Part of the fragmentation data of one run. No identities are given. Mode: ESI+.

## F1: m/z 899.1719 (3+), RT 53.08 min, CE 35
M/Z | Relative intensity
850.890 | 14
855.271 | 17
949.032 | 14
1027.127 | 56
1052.792 | 14
1177.742 | 27
1245.335 | 13
1893.482 | 18
1919.443 | 13
1920.718 | 59
1928.241 | 14
1948.979 | 57
1962.380 | 20
1970.133 | 86
1971.233 | 14
1973.782 | 18
1974.590 | 31
1979.204 | 34
1980.783 | 100
1985.834 | 45
1987.070 | 77
1992.754 | 33

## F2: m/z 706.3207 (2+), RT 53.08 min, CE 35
M/Z | Relative intensity
250.241 | 14
414.136 | 39
507.191 | 12
541.322 | 36
565.419 | 86
578.618 | 61
674.395 | 100
693.943 | 81
885.428 | 9
1244.249 | 14

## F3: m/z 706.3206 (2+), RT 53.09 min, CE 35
M/Z | Relative intensity
381.333 | 29
533.509 | 27
543.460 | 34
586.215 | 27
593.497 | 32
600.994 | 31
646.388 | 34
650.383 | 43
662.154 | 72
688.401 | 100
692.190 | 66
696.943 | 48
769.276 | 28
777.828 | 34
800.443 | 37
806.497 | 56
855.579 | 47
864.095 | 33
884.957 | 38
886.997 | 48
890.112 | 61
1054.012 | 27

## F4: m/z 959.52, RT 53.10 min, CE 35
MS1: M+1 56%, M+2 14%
M/Z | Relative intensity
423.274 | 69
487.308 | 47
583.942 | 30
633.384 | 45
683.255 | 28
688.630 | 30
693.435 | 58
732.092 | 44
797.166 | 34
806.412 | 66
820.001 | 24
824.528 | 25
832.773 | 24
879.744 | 31
881.065 | 92
883.641 | 26
884.748 | 32
902.808 | 62
923.303 | 32
932.776 | 100
935.271 | 95
936.801 | 33

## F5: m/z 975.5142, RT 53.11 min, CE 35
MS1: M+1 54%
M/Z | Relative intensity
457.544 | 56
483.285 | 40
581.292 | 37
602.375 | 79
616.208 | 77
634.035 | 38
654.477 | 31
732.794 | 37
734.519 | 30
742.760 | 96
793.353 | 64
893.642 | 36
895.716 | 80
898.785 | 68
916.231 | 30
918.940 | 45
919.581 | 64
937.245 | 68
946.831 | 89
957.147 | 28
958.338 | 100
960.495 | 45

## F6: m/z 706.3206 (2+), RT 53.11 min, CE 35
M/Z | Relative intensity
384.800 | 15
395.955 | 9
471.408 | 19
476.193 | 24
520.697 | 14
543.146 | 8
591.180 | 17
608.356 | 30
625.581 | 52
645.373 | 20
671.489 | 10
673.989 | 36
674.609 | 9
685.600 | 100
686.380 | 23
782.597 | 10
881.999 | 16
990.987 | 32
1080.956 | 31
1121.550 | 15
1190.425 | 11
1277.382 | 12

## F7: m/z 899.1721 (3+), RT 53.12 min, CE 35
M/Z | Relative intensity
822.277 | 5
855.411 | 6
995.806 | 7
1177.699 | 6
1894.917 | 15
1897.658 | 5
1922.391 | 6
1926.579 | 40
1946.387 | 41
1955.516 | 34
1956.724 | 25
1958.273 | 5
1969.190 | 9
1970.975 | 8
1972.397 | 100
1974.540 | 9
1975.769 | 5
1981.829 | 7
1988.287 | 5
1991.262 | 7
1993.420 | 34
1996.421 | 9

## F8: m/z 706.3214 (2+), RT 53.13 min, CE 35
M/Z | Relative intensity
223.224 | 7
309.134 | 6
370.745 | 6
456.342 | 14
510.585 | 15
523.518 | 42
563.363 | 11
583.465 | 13
593.273 | 24
630.718 | 9
645.343 | 8
694.008 | 61
779.715 | 100
825.229 | 14
849.579 | 10
851.029 | 17
877.598 | 24
888.399 | 7
901.794 | 44
909.026 | 19
940.650 | 20
1022.945 | 18

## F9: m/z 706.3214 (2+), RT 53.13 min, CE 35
M/Z | Relative intensity
264.059 | 53
368.472 | 27
428.919 | 35
480.357 | 24
506.479 | 47
517.640 | 34
556.302 | 36
584.868 | 30
601.142 | 41
607.339 | 27
609.684 | 78
646.003 | 27
721.695 | 100
794.684 | 51
805.601 | 100
827.564 | 34
885.860 | 42
931.212 | 32
943.075 | 23
990.970 | 62
1038.797 | 21
1063.709 | 23

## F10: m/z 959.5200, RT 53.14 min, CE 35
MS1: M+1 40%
M/Z | Relative intensity
325.729 | 8
358.221 | 12
414.314 | 29
429.414 | 4
441.533 | 7
507.810 | 14
613.372 | 14
749.301 | 15
800.921 | 29
837.783 | 37
869.431 | 100
901.425 | 27
923.353 | 49
937.127 | 5
941.443 | 18
943.288 | 80

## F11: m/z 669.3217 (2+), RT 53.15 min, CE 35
M/Z | Relative intensity
245.116 | 40
426.363 | 22
427.399 | 71
441.209 | 13
539.145 | 14
540.440 | 25
548.428 | 16
554.295 | 20
556.244 | 33
564.879 | 34
589.224 | 12
600.838 | 12
603.350 | 19
635.812 | 16
651.375 | 100
652.632 | 19
803.575 | 46
813.383 | 20
842.400 | 75
1003.450 | 18
1149.570 | 32
1156.956 | 13

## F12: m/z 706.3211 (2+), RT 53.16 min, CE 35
M/Z | Relative intensity
573.361 | 26
577.659 | 23
608.534 | 28
626.421 | 42
639.403 | 68
669.822 | 61
675.111 | 30
676.635 | 43
689.149 | 74
689.774 | 22
691.098 | 45
692.451 | 42
779.515 | 46
784.505 | 58
785.531 | 23
902.864 | 24
951.155 | 28
961.586 | 33
976.897 | 29
991.014 | 100
991.691 | 54
1205.828 | 24

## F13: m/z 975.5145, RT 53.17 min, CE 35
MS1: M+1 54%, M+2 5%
M/Z | Relative intensity
457.381 | 29
515.783 | 36
543.266 | 18
615.341 | 19
617.515 | 52
634.496 | 25
636.832 | 20
667.286 | 26
749.624 | 28
775.379 | 24
781.099 | 19
807.417 | 45
827.551 | 93
841.514 | 47
859.539 | 28
860.161 | 40
917.055 | 26
927.718 | 100
931.573 | 58
953.852 | 17
954.665 | 69
958.267 | 73

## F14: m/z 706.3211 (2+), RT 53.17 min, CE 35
M/Z | Relative intensity
533.165 | 60
541.433 | 54
587.366 | 68
632.646 | 59
647.208 | 70
670.472 | 45
674.870 | 41
685.988 | 64
691.779 | 67
739.673 | 46
772.676 | 58
795.189 | 75
798.790 | 93
812.961 | 41
858.485 | 62
887.146 | 50
966.807 | 67
975.248 | 100
991.523 | 40
992.308 | 43
1071.121 | 42
1124.066 | 39

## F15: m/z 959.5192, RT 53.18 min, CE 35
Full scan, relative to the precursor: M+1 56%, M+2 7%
M/Z | Relative intensity
289.781 | 27
364.187 | 20
407.388 | 14
423.351 | 15
567.612 | 67
585.364 | 15
587.933 | 22
609.550 | 14
620.191 | 66
646.218 | 21
749.599 | 18
760.979 | 9
776.258 | 17
837.221 | 45
838.197 | 100
842.264 | 42
861.674 | 37
878.535 | 12
914.506 | 66
920.528 | 71
922.164 | 58
923.489 | 24

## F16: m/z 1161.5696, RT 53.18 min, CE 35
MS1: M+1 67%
M/Z | Relative intensity
328.731 | 49
409.101 | 11
543.766 | 5
605.379 | 8
626.271 | 25
746.530 | 13
874.653 | 18
908.364 | 14
923.281 | 72
954.910 | 16
1034.590 | 38
1047.365 | 56
1069.475 | 9
1072.614 | 22
1082.140 | 37
1087.219 | 49
1103.067 | 78
1103.694 | 5
1111.482 | 100
1143.486 | 60

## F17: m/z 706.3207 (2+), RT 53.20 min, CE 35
M/Z | Relative intensity
406.867 | 37
421.040 | 49
544.672 | 66
626.482 | 52
661.936 | 82
668.315 | 36
671.177 | 68
688.383 | 68
689.346 | 47
697.515 | 64
729.799 | 58
740.868 | 100
758.320 | 86
760.142 | 58
803.292 | 36
806.756 | 57
830.367 | 42
832.544 | 57
850.718 | 49
863.989 | 51
914.763 | 44
992.286 | 38

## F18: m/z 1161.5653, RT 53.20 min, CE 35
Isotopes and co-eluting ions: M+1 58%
M/Z | Relative intensity
396.461 | 21
570.298 | 30
700.582 | 33
714.478 | 43
773.437 | 24
778.039 | 100
819.131 | 25
829.391 | 29
850.474 | 44
919.918 | 52
935.265 | 28
965.188 | 19
1002.130 | 71
1040.614 | 26
1047.168 | 22
1047.887 | 24
1057.657 | 32
1058.324 | 44
1063.625 | 61
1068.845 | 45
1116.720 | 27
1143.536 | 40

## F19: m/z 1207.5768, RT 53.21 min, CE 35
M/Z | Relative intensity
449.025 | 21
779.480 | 7
868.450 | 14
881.361 | 17
904.437 | 23
926.264 | 28
962.464 | 38
1094.816 | 10
1154.379 | 12
1164.346 | 100
1173.031 | 5
1186.068 | 70

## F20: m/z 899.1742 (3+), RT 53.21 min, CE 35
M/Z | Relative intensity
643.469 | 15
766.020 | 18
822.670 | 78
851.156 | 46
855.897 | 69
949.346 | 16
995.675 | 27
996.826 | 16
1027.376 | 80
1028.090 | 34
1052.641 | 32
1053.761 | 23
1178.055 | 100
1178.818 | 20
1644.671 | 14
1900.189 | 16
1914.840 | 32
1926.310 | 24
1954.106 | 34
1962.864 | 19
1977.364 | 23
1986.263 | 29

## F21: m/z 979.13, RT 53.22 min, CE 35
M/Z | Relative intensity
294.132 | 9
457.121 | 11
487.857 | 27
599.333 | 12
617.530 | 9
710.482 | 13
810.414 | 9
820.611 | 16
827.823 | 13
831.105 | 31
847.409 | 9
852.029 | 10
861.739 | 12
866.442 | 9
898.745 | 10
904.687 | 11
918.373 | 10
953.853 | 100
957.189 | 24
960.311 | 14
961.213 | 15
964.550 | 13

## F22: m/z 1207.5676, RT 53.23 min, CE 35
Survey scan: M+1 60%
M/Z | Relative intensity
630.607 | 12
677.484 | 25
699.386 | 66
765.861 | 69
775.057 | 16
853.421 | 18
854.956 | 45
856.105 | 55
953.465 | 21
1059.464 | 24
1063.605 | 100
1094.576 | 62
1098.712 | 73
1122.175 | 21
1139.616 | 37
1154.620 | 73
1166.495 | 95
1168.426 | 23
1183.075 | 86
1185.510 | 53
1188.881 | 12
1189.818 | 10

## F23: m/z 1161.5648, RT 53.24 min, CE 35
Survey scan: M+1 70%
M/Z | Relative intensity
412.305 | 8
480.709 | 19
583.276 | 43
630.194 | 22
840.098 | 85
985.082 | 65
1014.623 | 22
1095.409 | 100
1137.569 | 42

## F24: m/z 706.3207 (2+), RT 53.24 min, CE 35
M/Z | Relative intensity
421.159 | 69
448.614 | 47
491.258 | 84
593.203 | 46
670.397 | 62
674.527 | 64
689.456 | 42
691.970 | 43
769.412 | 50
772.906 | 60
802.772 | 71
809.591 | 77
813.137 | 44
826.819 | 48
866.893 | 48
881.019 | 50
892.984 | 72
915.449 | 77
975.263 | 55
991.246 | 47
992.345 | 100
1195.573 | 44

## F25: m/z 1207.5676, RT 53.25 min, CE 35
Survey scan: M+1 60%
M/Z | Relative intensity
423.344 | 22
514.069 | 25
559.065 | 58
581.701 | 67
622.294 | 30
677.187 | 61
749.308 | 51
805.795 | 100
809.708 | 20
954.093 | 87
962.085 | 26
1039.698 | 27
1041.807 | 24
1081.625 | 23
1095.745 | 63
1105.717 | 68
1114.174 | 67
1126.368 | 39
1135.268 | 93
1136.550 | 63
1151.878 | 86
1191.543 | 70

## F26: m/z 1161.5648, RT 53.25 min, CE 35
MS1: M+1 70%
M/Z | Relative intensity
377.222 | 13
404.303 | 16
652.404 | 53
662.387 | 25
927.659 | 26
948.445 | 14
969.556 | 17
978.503 | 36
1000.959 | 100
1011.176 | 33
1040.039 | 41
1041.712 | 24
1057.632 | 14
1086.843 | 15
1098.695 | 13
1102.761 | 36
1105.058 | 28
1105.705 | 28
1129.243 | 92
1134.060 | 24
1144.007 | 44
1145.377 | 38

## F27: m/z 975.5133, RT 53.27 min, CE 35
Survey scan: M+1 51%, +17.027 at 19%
M/Z | Relative intensity
372.073 | 28
398.031 | 30
420.919 | 22
429.417 | 14
548.049 | 25
597.319 | 27
615.545 | 47
633.084 | 22
659.493 | 36
741.360 | 20
781.378 | 15
896.919 | 25
914.019 | 100
919.186 | 22
922.335 | 17
928.231 | 14
931.085 | 73
944.656 | 39
949.090 | 54
950.692 | 33
955.604 | 24
961.591 | 100

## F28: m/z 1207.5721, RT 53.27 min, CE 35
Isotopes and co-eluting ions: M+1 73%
M/Z | Relative intensity
564.041 | 58
756.348 | 41
899.449 | 50
938.600 | 20
1171.581 | 100

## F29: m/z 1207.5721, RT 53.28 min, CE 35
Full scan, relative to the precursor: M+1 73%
M/Z | Relative intensity
332.022 | 3
642.062 | 7
655.456 | 11
775.649 | 3
877.449 | 3
930.359 | 1
949.194 | 27
988.964 | 3
991.799 | 4
992.767 | 15
1039.070 | 17
1039.676 | 7
1093.816 | 4
1148.154 | 12
1167.399 | 6
1170.586 | 100
1186.888 | 3

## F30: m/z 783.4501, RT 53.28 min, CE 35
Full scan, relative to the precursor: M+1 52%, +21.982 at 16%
M/Z | Relative intensity
274.929 | 14
399.191 | 9
609.070 | 7
613.412 | 15
670.474 | 17
691.667 | 31
700.516 | 53
718.982 | 11
736.792 | 33
761.746 | 100
765.103 | 51

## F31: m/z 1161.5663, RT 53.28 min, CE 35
M/Z | Relative intensity
441.585 | 4
849.041 | 3
1058.099 | 5
1138.888 | 100

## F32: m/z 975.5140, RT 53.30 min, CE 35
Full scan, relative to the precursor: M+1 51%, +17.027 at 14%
M/Z | Relative intensity
439.392 | 45
565.280 | 19
584.139 | 28
597.454 | 20
613.137 | 17
633.412 | 19
648.937 | 16
651.112 | 20
667.005 | 16
731.582 | 33
733.694 | 20
808.296 | 80
813.167 | 24
856.056 | 25
909.736 | 28
914.821 | 17
920.375 | 100
928.049 | 19
931.524 | 20
941.280 | 18
943.611 | 86
947.862 | 22

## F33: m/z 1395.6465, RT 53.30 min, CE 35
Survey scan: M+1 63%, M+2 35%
M/Z | Relative intensity
659.557 | 32
669.503 | 36
697.337 | 23
818.157 | 20
834.762 | 41
877.274 | 34
898.984 | 38
908.948 | 90
954.919 | 62
975.780 | 28
1034.491 | 15
1079.716 | 8
1137.737 | 33
1150.616 | 21
1159.617 | 56
1186.934 | 29
1201.485 | 94
1262.649 | 38
1303.397 | 36
1327.395 | 69
1369.560 | 34
1378.472 | 100

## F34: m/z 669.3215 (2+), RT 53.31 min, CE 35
M/Z | Relative intensity
258.350 | 38
457.824 | 42
513.334 | 22
552.478 | 22
560.499 | 19
580.724 | 54
589.098 | 38
591.596 | 99
593.805 | 45
639.164 | 34
642.322 | 100
646.953 | 36
650.844 | 77
651.479 | 42
652.539 | 39
810.768 | 40
819.319 | 36
836.724 | 23
880.801 | 31
882.238 | 34
947.373 | 45
1116.426 | 47

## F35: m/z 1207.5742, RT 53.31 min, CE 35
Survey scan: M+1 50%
M/Z | Relative intensity
535.253 | 11
563.701 | 6
617.746 | 10
711.546 | 21
732.131 | 6
772.476 | 26
815.662 | 10
871.070 | 7
893.622 | 22
938.705 | 13
1017.443 | 15
1035.584 | 5
1053.405 | 19
1085.700 | 14
1094.387 | 9
1097.538 | 6
1109.576 | 100
1143.970 | 37
1145.748 | 12
1161.489 | 24
1175.012 | 69
1184.567 | 36

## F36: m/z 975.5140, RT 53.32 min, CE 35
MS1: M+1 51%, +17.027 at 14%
M/Z | Relative intensity
306.202 | 11
401.313 | 20
458.554 | 12
586.642 | 32
617.218 | 14
620.365 | 11
633.263 | 41
634.322 | 26
773.378 | 11
889.121 | 32
892.569 | 30
926.546 | 31
929.238 | 23
932.560 | 31
933.337 | 11
934.257 | 23
938.141 | 100
939.060 | 15
942.343 | 15
956.513 | 67
959.572 | 59
961.190 | 24

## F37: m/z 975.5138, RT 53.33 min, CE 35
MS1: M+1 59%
M/Z | Relative intensity
291.093 | 12
350.793 | 6
439.145 | 31
457.308 | 16
557.172 | 67
597.812 | 30
599.070 | 24
602.643 | 12
615.436 | 100
633.266 | 14
714.384 | 38
794.661 | 30
813.122 | 44
888.026 | 84
914.522 | 14
947.598 | 11

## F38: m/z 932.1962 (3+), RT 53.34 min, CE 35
M/Z | Relative intensity
822.266 | 11
855.541 | 8
893.234 | 57
898.584 | 7
1027.172 | 23
1077.580 | 10
1094.656 | 9
1151.754 | 9
1177.681 | 27
1282.714 | 45
1334.527 | 8
1700.869 | 8
1824.391 | 17
1940.684 | 12
1941.582 | 13
1957.664 | 10
1972.172 | 11
1975.604 | 100
1987.281 | 21
1989.251 | 17
1990.674 | 12
1999.197 | 12

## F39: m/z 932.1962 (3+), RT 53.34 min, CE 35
M/Z | Relative intensity
731.157 | 10
742.507 | 13
822.434 | 28
851.060 | 23
855.566 | 25
893.413 | 100
898.708 | 13
949.271 | 11
1027.209 | 52
1027.889 | 10
1094.535 | 13
1151.871 | 13
1177.937 | 58
1282.689 | 47
1283.367 | 44
1334.666 | 19
1700.777 | 14
1886.314 | 9
1913.889 | 15
1946.857 | 30
1989.750 | 16
1993.250 | 13

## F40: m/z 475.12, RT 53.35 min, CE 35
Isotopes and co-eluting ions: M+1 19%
M/Z | Relative intensity
271.064 | 100

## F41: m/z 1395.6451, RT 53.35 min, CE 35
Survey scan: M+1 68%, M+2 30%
M/Z | Relative intensity
576.477 | 79
628.476 | 20
735.402 | 22
763.839 | 34
771.150 | 51
834.306 | 22
879.966 | 61
888.769 | 22
900.638 | 26
912.731 | 50
1044.778 | 55
1047.034 | 73
1118.092 | 43
1151.959 | 61
1166.615 | 19
1203.592 | 30
1237.655 | 83
1243.788 | 100
1267.554 | 16
1294.545 | 38
1351.611 | 19
1377.868 | 52

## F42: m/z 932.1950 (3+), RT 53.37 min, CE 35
M/Z | Relative intensity
765.918 | 20
822.508 | 24
855.617 | 24
893.114 | 100
898.783 | 15
914.391 | 11
1027.049 | 51
1027.653 | 12
1094.452 | 24
1151.791 | 19
1177.627 | 86
1282.777 | 100
1283.917 | 15
1334.581 | 19
1854.324 | 100
1882.710 | 11
1894.360 | 15
1951.869 | 43
1969.427 | 95
1984.106 | 13
1994.004 | 75
1996.531 | 21

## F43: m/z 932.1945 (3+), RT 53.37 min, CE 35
M/Z | Relative intensity
765.923 | 6
822.396 | 11
851.071 | 5
855.721 | 9
893.156 | 25
898.651 | 4
1027.187 | 12
1151.764 | 7
1152.821 | 3
1177.866 | 22
1282.687 | 13
1283.362 | 19
1334.595 | 5
1923.258 | 7
1962.936 | 4
1968.426 | 10
1971.201 | 18
1980.332 | 100
1982.481 | 6
1986.581 | 14
1988.456 | 6
1989.075 | 3

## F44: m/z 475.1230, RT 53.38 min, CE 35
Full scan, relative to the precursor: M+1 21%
M/Z | Relative intensity
271.085 | 100

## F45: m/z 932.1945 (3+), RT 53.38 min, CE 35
M/Z | Relative intensity
548.174 | 7
742.499 | 11
766.150 | 13
822.606 | 20
851.167 | 17
855.723 | 16
893.478 | 100
898.625 | 11
1027.091 | 23
1027.789 | 26
1094.725 | 9
1095.750 | 7
1151.788 | 12
1152.828 | 10
1177.977 | 51
1178.844 | 7
1282.698 | 30
1283.382 | 52
1334.540 | 10
1952.893 | 9
1983.350 | 11
1991.770 | 8

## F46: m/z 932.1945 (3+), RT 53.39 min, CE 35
M/Z | Relative intensity
893.088 | 5
1027.184 | 7
1896.353 | 5
1926.044 | 8
1929.843 | 11
1931.539 | 7
1939.066 | 4
1947.239 | 6
1954.424 | 5
1959.662 | 8
1968.195 | 20
1970.276 | 4
1975.429 | 7
1976.700 | 13
1981.795 | 4
1982.443 | 20
1983.614 | 11
1984.234 | 100
1986.576 | 7
1988.579 | 4
1989.336 | 10
1995.551 | 7

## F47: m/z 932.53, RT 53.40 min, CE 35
M/Z | Relative intensity
441.259 | 4
576.395 | 9
632.857 | 6
668.096 | 3
685.568 | 3
731.238 | 5
742.431 | 15
765.816 | 14
785.553 | 3
795.480 | 3
817.791 | 4
822.461 | 27
842.067 | 3
850.885 | 21
855.475 | 21
888.699 | 4
893.161 | 100
894.456 | 8
895.445 | 3
898.757 | 14
914.441 | 5
921.629 | 3

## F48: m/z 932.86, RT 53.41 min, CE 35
M/Z | Relative intensity
441.389 | 6
489.538 | 3
547.865 | 6
625.701 | 3
730.924 | 3
731.586 | 3
742.457 | 14
743.652 | 4
751.973 | 3
765.901 | 8
766.756 | 4
817.901 | 3
822.354 | 23
823.138 | 4
851.019 | 24
855.645 | 16
856.980 | 4
893.351 | 100
894.140 | 4
898.680 | 12
899.648 | 4
914.543 | 5

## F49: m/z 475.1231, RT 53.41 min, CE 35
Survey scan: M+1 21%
M/Z | Relative intensity
271.071 | 100

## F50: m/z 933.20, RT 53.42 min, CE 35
M/Z | Relative intensity
441.378 | 4
548.081 | 6
576.651 | 8
730.810 | 4
731.546 | 3
742.339 | 13
743.277 | 4
766.123 | 11
766.763 | 3
818.066 | 4
822.678 | 21
823.461 | 4
851.017 | 14
851.677 | 6
855.891 | 16
865.657 | 3
884.351 | 4
893.541 | 100
895.251 | 5
898.767 | 9
899.630 | 5
914.497 | 5

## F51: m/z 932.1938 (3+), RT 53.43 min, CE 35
M/Z | Relative intensity
893.072 | 64
1027.141 | 46
1055.398 | 17
1094.795 | 27
1177.572 | 69
1282.653 | 85
1334.764 | 33
1643.884 | 29
1946.600 | 94
1947.876 | 81
1958.715 | 41
1961.946 | 60
1964.659 | 16
1969.188 | 19
1970.780 | 55
1973.575 | 17
1983.306 | 43
1985.131 | 39
1988.523 | 59
1991.491 | 23
1992.738 | 100
1993.867 | 27

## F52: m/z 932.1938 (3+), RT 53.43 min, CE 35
M/Z | Relative intensity
742.489 | 13
766.086 | 10
822.390 | 20
823.099 | 8
851.170 | 19
855.813 | 12
893.442 | 100
898.847 | 8
1027.368 | 45
1094.743 | 9
1151.829 | 16
1177.969 | 49
1178.739 | 10
1282.845 | 32
1283.464 | 60
1334.574 | 9
1883.539 | 7
1925.919 | 11
1949.696 | 10
1960.854 | 9
1980.832 | 11
1998.227 | 41

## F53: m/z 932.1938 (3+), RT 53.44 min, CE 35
M/Z | Relative intensity
766.159 | 11
822.620 | 17
823.444 | 8
851.088 | 11
851.774 | 20
855.966 | 13
893.816 | 100
898.689 | 11
899.580 | 9
1027.491 | 24
1028.314 | 29
1095.689 | 8
1152.642 | 11
1178.032 | 26
1178.776 | 49
1283.258 | 24
1283.965 | 66
1335.750 | 8
1890.804 | 12
1939.075 | 11
1983.856 | 47
1990.514 | 13

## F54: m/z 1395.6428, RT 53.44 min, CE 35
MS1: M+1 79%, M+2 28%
M/Z | Relative intensity
499.437 | 15
500.397 | 20
871.802 | 100
897.219 | 56

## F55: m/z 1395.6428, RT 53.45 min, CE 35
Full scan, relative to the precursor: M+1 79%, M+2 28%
M/Z | Relative intensity
680.235 | 5
862.475 | 21
926.994 | 48
973.771 | 69
1217.155 | 100
1378.834 | 48

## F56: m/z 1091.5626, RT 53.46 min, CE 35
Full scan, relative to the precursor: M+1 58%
M/Z | Relative intensity
411.872 | 37
572.956 | 45
599.298 | 22
783.441 | 100
915.264 | 27
1026.684 | 75
1032.252 | 9
1033.076 | 23
1072.945 | 16

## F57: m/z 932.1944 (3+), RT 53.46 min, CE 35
M/Z | Relative intensity
731.388 | 12
742.394 | 13
822.809 | 20
851.767 | 15
856.245 | 26
893.841 | 100
1027.949 | 43
1028.693 | 17
1151.789 | 11
1152.767 | 13
1178.225 | 24
1178.888 | 59
1283.559 | 79
1284.272 | 25
1925.958 | 20
1934.272 | 24
1966.625 | 18
1974.838 | 12
1982.761 | 33
1988.959 | 23
1995.699 | 14
1999.822 | 16

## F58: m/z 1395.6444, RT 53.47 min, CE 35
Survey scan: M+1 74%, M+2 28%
M/Z | Relative intensity
761.425 | 98
1109.051 | 23
1265.639 | 40
1324.452 | 29
1328.397 | 20
1343.777 | 64
1349.691 | 100

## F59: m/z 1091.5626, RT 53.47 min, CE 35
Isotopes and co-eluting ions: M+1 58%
M/Z | Relative intensity
455.443 | 34
492.920 | 87
542.192 | 25
744.756 | 72
852.497 | 80
873.338 | 34
969.066 | 100
987.273 | 13

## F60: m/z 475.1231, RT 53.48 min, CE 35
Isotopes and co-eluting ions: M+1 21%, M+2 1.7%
M/Z | Relative intensity
271.079 | 59
272.073 | 100

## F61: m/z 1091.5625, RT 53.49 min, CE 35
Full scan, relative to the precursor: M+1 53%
M/Z | Relative intensity
635.116 | 33
887.135 | 97
971.640 | 100

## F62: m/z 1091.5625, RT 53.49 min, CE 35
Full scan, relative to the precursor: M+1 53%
M/Z | Relative intensity
642.940 | 16
783.492 | 18
784.521 | 19
796.295 | 9
851.168 | 14
863.728 | 19
889.266 | 69
892.106 | 100
905.059 | 14
1015.996 | 25
1035.872 | 6

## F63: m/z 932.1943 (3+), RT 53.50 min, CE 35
M/Z | Relative intensity
731.388 | 12
742.439 | 9
766.720 | 9
822.530 | 10
823.194 | 11
851.323 | 16
856.032 | 22
893.708 | 100
898.638 | 11
899.711 | 10
1027.433 | 24
1028.035 | 27
1095.773 | 9
1152.796 | 17
1178.446 | 79
1179.367 | 10
1283.069 | 17
1283.761 | 76
1335.655 | 8
1867.688 | 22
1969.757 | 56
1974.404 | 27

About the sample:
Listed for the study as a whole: food metagenome, blank sample
Instrument: LTQ-FT (Thermo Fisher Scientific)
Sample: food: Pork hum; organism: food metagenome
Title: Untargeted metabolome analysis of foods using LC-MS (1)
